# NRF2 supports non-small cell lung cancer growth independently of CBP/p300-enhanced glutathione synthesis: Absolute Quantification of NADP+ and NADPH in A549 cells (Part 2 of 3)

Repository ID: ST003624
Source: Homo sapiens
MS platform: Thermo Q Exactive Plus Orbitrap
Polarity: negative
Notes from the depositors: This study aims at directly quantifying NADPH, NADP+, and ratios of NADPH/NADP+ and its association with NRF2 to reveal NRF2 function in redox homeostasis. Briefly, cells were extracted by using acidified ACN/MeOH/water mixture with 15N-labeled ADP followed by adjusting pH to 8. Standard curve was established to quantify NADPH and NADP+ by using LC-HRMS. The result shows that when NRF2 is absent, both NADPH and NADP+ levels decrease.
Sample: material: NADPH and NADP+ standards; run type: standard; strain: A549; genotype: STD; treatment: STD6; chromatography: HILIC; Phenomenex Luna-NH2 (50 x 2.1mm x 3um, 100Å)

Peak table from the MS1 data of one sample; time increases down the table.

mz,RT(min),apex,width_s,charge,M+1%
217.029,2.82,2.7e4,4,-,-
175.043,2.83,1.2e6,42,-,-
94.981,2.84,1.0e6,2,-,-
135.971,2.84,4.2e5,3,-,-
172.950,2.84,7.1e4,4,-,-
172.966,2.84,6.7e4,6,-,-
141.034,2.84,3.6e4,7,-,-
126.997,2.84,2.9e4,3,-,-
802.951,2.84,2.7e4,18,-,-
75.009,2.84,2.7e4,8,-,-
73.030,2.85,5.1e5,4,-,-
141.030,2.85,3.3e4,5,-,-
202.997,2.86,3.7e4,11,-,-
130.088,2.86,3.1e4,56,-,-
60.020,2.87,4.3e4,1,-,-
565.969,2.87,2.8e4,5,-,-
94.981,2.88,1.1e6,3,-,-
73.030,2.88,5.2e5,5,-,-
117.020,2.88,2.8e5,10,-,-
76.970,2.88,3.5e5,2,-,-
99.007,2.88,3.3e5,25,-,-
485.313,2.88,9.4e4,56,-,-
156.057,2.90,1.5e6,2,-,-
115.004,2.90,3.2e5,13,-,-
141.000,2.90,2.9e4,11,-,-
169.051,2.90,2.9e4,11,-,-
65.015,2.91,4.3e5,7,1,4
154.941,2.91,1.3e5,7,-,-
135.030,2.91,2.8e4,9,-,-
135.971,2.92,3.6e5,2,-,-
68.996,2.92,1.5e5,17,-,-
193.054,2.92,9.4e4,2,-,-
216.983,2.92,4.8e4,16,-,-
216.970,2.92,2.8e4,7,-,-
94.981,2.92,1.0e6,3,-,-
141.012,2.92,3.4e5,13,-,-
154.941,2.92,1.4e5,11,-,-
202.030,2.92,4.5e4,3,-,-
202.977,2.92,3.1e4,5,-,-
126.997,2.92,2.8e4,9,-,-
76.970,2.93,3.2e5,2,-,-
156.057,2.93,1.5e6,3,-,-
141.028,2.93,5.0e4,12,-,-
115.004,2.94,3.3e5,4,-,-
172.096,2.94,8.6e4,15,-,-
202.997,2.95,2.8e4,5,-,-
143.021,2.95,3.7e5,5,-,-
141.031,2.95,2.8e4,2,-,-
135.971,2.96,3.7e5,19,-,-
364.239,2.96,3.0e4,15,-,-
60.020,2.96,5.0e4,3,-,-
94.981,2.97,1.1e6,2,-,-
313.931,2.97,5.5e4,86,-,-
156.057,2.98,1.4e6,3,-,-
141.012,2.98,3.4e5,10,-,-
141.012,2.98,3.3e5,14,-,-
126.997,2.98,3.1e4,3,-,-
76.970,2.98,3.4e5,3,-,-
172.082,2.98,8.7e4,2,-,-
216.980,2.98,3.4e4,4,-,-
65.015,2.99,3.2e5,6,-,-
172.081,2.99,1.0e5,11,-,-
94.981,3.00,1.0e6,2,-,-
76.970,3.00,3.5e5,2,-,-
285.047,3.00,3.2e4,16,-,-
115.004,3.01,3.5e5,3,-,-
193.054,3.01,9.8e4,8,-,-
492.991,3.01,5.0e4,26,-,-
329.031,3.01,3.9e4,7,-,-
172.966,3.02,6.8e4,8,-,-
172.950,3.02,6.7e4,4,-,-
117.020,3.02,3.5e5,6,-,-
156.944,3.03,1.2e6,55,-,-
407.281,3.03,1.0e5,60,-,-
188.952,3.03,3.1e4,21,-,-
202.998,3.03,2.8e4,8,-,-
141.033,3.03,3.7e4,7,-,-
76.970,3.04,2.8e5,1,-,-
650.981,3.04,6.3e4,22,1,25
129.020,3.05,5.7e5,6,-,-
115.004,3.06,3.9e5,3,-,-
223.029,3.06,3.1e4,4,-,-
352.858,3.06,2.7e4,1,-,-
76.970,3.07,3.4e5,1,-,-
131.035,3.07,2.5e5,11,-,-
245.103,3.07,2.7e4,10,-,-
65.015,3.08,2.6e5,2,-,-
231.087,3.08,3.2e4,5,-,-
133.015,3.09,7.8e5,2,-,-
172.082,3.09,7.7e4,4,-,-
173.962,3.09,3.1e4,3,-,-
85.030,3.09,3.0e5,6,-,-
172.950,3.09,7.5e4,11,-,-
215.093,3.11,4.5e4,9,-,-
219.087,3.11,2.8e4,8,-,-
156.057,3.11,1.1e6,3,-,-
154.941,3.11,1.3e5,7,-,-
410.988,3.11,6.4e4,50,-,-
203.093,3.11,4.1e4,11,-,-
85.030,3.12,3.6e5,1,-,-
